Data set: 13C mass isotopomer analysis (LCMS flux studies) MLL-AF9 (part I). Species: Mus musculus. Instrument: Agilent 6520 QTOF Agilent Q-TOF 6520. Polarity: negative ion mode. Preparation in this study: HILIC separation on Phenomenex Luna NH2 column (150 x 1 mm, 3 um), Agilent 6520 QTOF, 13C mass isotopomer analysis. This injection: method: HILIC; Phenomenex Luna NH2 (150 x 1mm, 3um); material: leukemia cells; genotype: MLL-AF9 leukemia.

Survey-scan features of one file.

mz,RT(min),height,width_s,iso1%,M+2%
211.078,27.65,3.3e3,16,-,-
751.457,27.65,2.8e3,46,-,-
423.091,27.65,2.2e3,90,-,-
731.090,27.65,1.6e3,12,-,-
845.484,27.65,1.4e3,19,-,-
620.129,27.65,1.3e3,23,-,-
866.556,27.65,1.3e3,21,-,-
842.547,27.65,1.3e3,9,-,-
580.087,27.66,4.7e3,10,-,-
725.450,27.66,4.0e3,39,-,-
916.503,27.66,1.7e3,49,-,-
651.474,27.66,1.4e3,118,-,-
1162.582,27.66,1.3e3,11,-,-
263.004,27.66,1.3e3,15,-,-
457.246,27.68,2.7e3,26,-,-
697.455,27.68,1.9e3,9,-,-
671.134,27.70,2.9e3,21,43,-
459.022,27.70,1.7e3,24,-,-
463.280,27.71,1.8e3,12,-,-
261.056,27.71,1.7e3,26,-,-
814.536,27.71,1.4e3,13,-,-
470.754,27.71,1.3e3,53,-,-
613.158,27.73,4.6e3,14,55,39
849.550,27.73,2.0e3,39,78,-
646.451,27.73,1.9e3,56,-,-
959.520,27.73,1.7e3,27,-,-
297.150,27.73,1.7e3,28,-,-
847.617,27.73,1.7e3,11,-,-
853.140,27.73,1.4e3,8,74,-
1162.593,27.73,1.4e3,19,-,-
543.126,27.75,2.7e3,9,-,-
689.492,27.75,2.3e3,87,43,-
979.522,27.75,2.0e3,19,63,-
134.894,27.75,2.0e3,96,-,-
738.506,27.76,3.0e3,87,-,-
726.453,27.76,1.8e3,22,-,-
650.474,27.76,1.7e3,108,-,-
981.021,27.76,1.7e3,75,-,-
331.105,27.76,1.3e3,7,-,-
772.526,27.80,1.3e3,23,-,-
966.518,27.81,3.4e3,75,-,-
958.517,27.81,2.8e3,21,-,-
343.085,27.81,2.1e3,13,-,-
542.163,27.83,1.9e3,21,-,-
463.275,27.85,1.6e3,9,-,-
585.107,27.85,1.5e3,12,57,81
331.100,27.85,1.4e3,13,-,-
959.016,27.86,3.2e3,22,30,-
561.255,27.86,2.1e3,9,-,-
778.551,27.86,1.3e3,25,-,-
580.102,27.88,4.5e3,9,-,-
482.252,27.88,4.1e3,86,-,-
763.172,27.88,2.7e3,17,65,39
861.523,27.88,1.5e3,15,-,-
400.052,27.90,2.7e3,128,-,-
1141.585,27.90,1.5e3,27,-,-
171.138,27.90,1.4e3,37,-,-
789.537,27.91,6.0e3,43,-,-
437.265,27.91,2.2e3,32,-,-
306.074,27.91,2.0e3,15,-,-
487.281,27.91,1.5e3,22,-,-
459.018,27.91,1.4e3,31,-,-
674.126,27.91,1.4e3,20,63,-
967.012,27.91,1.2e3,25,-,-
791.171,27.93,2.5e3,13,64,-
561.254,27.95,2.8e3,25,-,-
789.078,27.96,2.3e3,24,-,-
463.281,27.96,1.8e3,20,-,-
845.493,27.96,1.7e3,26,-,-
531.087,27.96,1.6e3,23,-,-
698.486,27.96,1.4e3,27,-,-
849.638,27.96,1.3e3,32,-,-
542.168,27.98,2.0e3,15,-,-
297.153,27.98,1.9e3,8,-,-
848.624,27.98,1.4e3,15,-,-
711.461,27.98,1.3e3,54,-,-
730.113,28.00,4.0e3,22,59,28
846.490,28.00,2.1e3,45,-,-
790.549,28.00,1.6e3,21,-,-
562.257,28.00,1.2e3,37,-,-
741.169,28.01,5.5e3,22,64,63
720.173,28.01,3.7e3,28,-,-
844.493,28.01,3.2e3,40,-,-
529.078,28.01,2.3e3,19,-,-
482.753,28.01,2.2e3,73,-,-
673.125,28.01,1.8e3,43,-,-
261.057,28.01,1.7e3,24,-,-
752.458,28.01,1.4e3,19,-,-
525.098,28.03,2.9e3,15,-,-
789.084,28.03,2.4e3,10,52,-
515.276,28.03,2.2e3,9,-,-
860.460,28.03,2.0e3,45,-,-
726.454,28.03,1.6e3,10,-,-
862.572,28.03,1.5e3,20,-,-
862.460,28.03,1.3e3,27,-,-
541.161,28.05,5.0e3,22,-,-
581.101,28.06,4.4e3,7,-,-
721.173,28.06,2.2e3,26,-,-
119.034,28.06,2.0e3,44,-,-
852.139,28.06,1.4e3,44,-,-
543.137,28.08,5.9e3,14,45,-
719.173,28.08,5.5e3,39,-,-
545.127,28.08,3.4e3,19,43,-
793.180,28.08,3.2e3,60,-,-
306.076,28.08,1.8e3,25,-,-
824.544,28.10,3.1e3,50,-,-
265.147,28.10,1.6e3,102,-,-
853.134,28.10,1.5e3,44,-,-
738.180,28.11,4.3e3,34,-,-
794.182,28.13,2.0e3,59,-,-
845.506,28.13,1.3e3,8,-,-
725.469,28.15,2.5e3,13,-,-
825.543,28.16,1.7e3,41,-,-
359.115,28.16,1.2e3,15,-,-
688.492,28.18,4.0e3,85,-,-
329.091,28.18,1.8e3,24,-,-
331.105,28.18,1.6e3,25,-,-
825.553,28.18,1.5e3,9,-,-
853.150,28.18,1.4e3,16,-,-
779.151,28.20,1.9e3,32,-,-
762.554,28.20,1.5e3,11,-,-
176.044,28.20,1.4e3,66,-,-
347.087,28.21,1.4e3,38,-,-
791.188,28.23,3.5e3,24,40,-
582.076,28.23,1.8e3,82,52,-
261.054,28.23,1.6e3,7,-,-
733.217,28.26,5.0e3,22,70,-
594.151,28.26,1.8e3,29,-,-
329.095,28.26,1.6e3,9,-,-
330.079,28.26,1.4e3,29,-,-
766.541,28.26,1.2e3,4,-,-
339.201,28.30,2.2e3,8,-,-
312.908,28.30,1.8e3,70,-,-
822.567,28.30,1.8e3,37,-,-
211.078,28.30,1.7e3,20,-,-
517.268,28.30,1.6e3,23,-,-
359.120,28.30,1.4e3,7,-,-
331.266,28.30,1.3e3,42,-,-
326.034,28.31,2.6e3,53,-,-
765.533,28.31,2.1e3,75,-,-
771.536,28.31,1.3e3,29,-,-
852.160,28.33,1.5e3,17,-,-
735.218,28.35,2.2e3,21,48,-
915.568,28.35,1.8e3,12,-,-
747.529,28.36,3.9e3,43,-,-
463.142,28.38,3.6e3,28,-,-
800.543,28.38,3.4e3,39,58,-
249.974,28.38,1.6e3,105,-,-
613.159,28.38,1.3e3,48,57,-
543.101,28.40,1.4e3,65,-,-
739.181,28.41,4.9e3,38,54,-
719.204,28.41,2.6e3,8,-,-
795.185,28.41,1.6e3,56,-,-
801.136,28.41,1.6e3,51,-,-
662.224,28.43,3.2e3,19,-,-
742.183,28.43,1.5e3,16,-,-
817.183,28.43,1.3e3,33,61,-
227.200,28.43,1.3e3,68,-,-
464.145,28.45,1.7e3,36,-,-
851.161,28.46,3.5e3,60,-,-
739.508,28.46,1.9e3,89,-,-
583.201,28.46,1.4e3,27,-,-
815.191,28.48,1.5e3,30,71,-
726.489,28.48,1.4e3,15,-,-
855.271,28.50,1.3e3,14,-,-
862.589,28.51,1.9e3,40,-,-
331.100,28.51,1.8e3,24,-,-
388.130,28.51,1.7e3,83,-,-
757.502,28.51,1.6e3,23,-,-
359.119,28.51,1.3e3,32,-,-
931.991,28.51,1.3e3,39,-,-
907.139,28.53,5.0e3,41,76,-
297.152,28.53,1.7e3,43,-,-
864.221,28.55,1.5e3,31,-,-
248.043,28.55,1.5e3,88,-,-
852.171,28.55,1.4e3,26,-,-
914.584,28.56,6.0e3,53,37,-
716.514,28.56,2.5e3,91,-,-
274.051,28.56,2.2e3,104,-,-
371.241,28.56,1.4e3,55,-,-
697.477,28.58,3.3e3,53,-,-
652.137,28.58,2.5e3,84,-,-
691.492,28.58,1.7e3,26,-,-
865.205,28.58,1.3e3,19,-,-
447.230,28.58,1.2e3,36,-,-
861.223,28.60,4.1e3,20,67,78
591.401,28.60,3.8e3,62,-,-
764.535,28.60,3.3e3,21,-,-
871.687,28.60,1.4e3,112,-,-
659.504,28.61,3.1e3,50,-,-
804.565,28.61,2.1e3,83,-,-
504.097,28.61,1.9e3,173,-,-
751.464,28.61,1.7e3,18,-,-
726.504,28.61,1.5e3,22,-,-
793.573,28.61,1.4e3,32,-,-
232.924,28.61,1.4e3,67,-,-
487.276,28.61,1.3e3,45,-,-
330.083,28.61,1.2e3,8,-,-
567.210,28.63,2.1e3,47,55,51
653.119,28.63,2.1e3,39,-,-
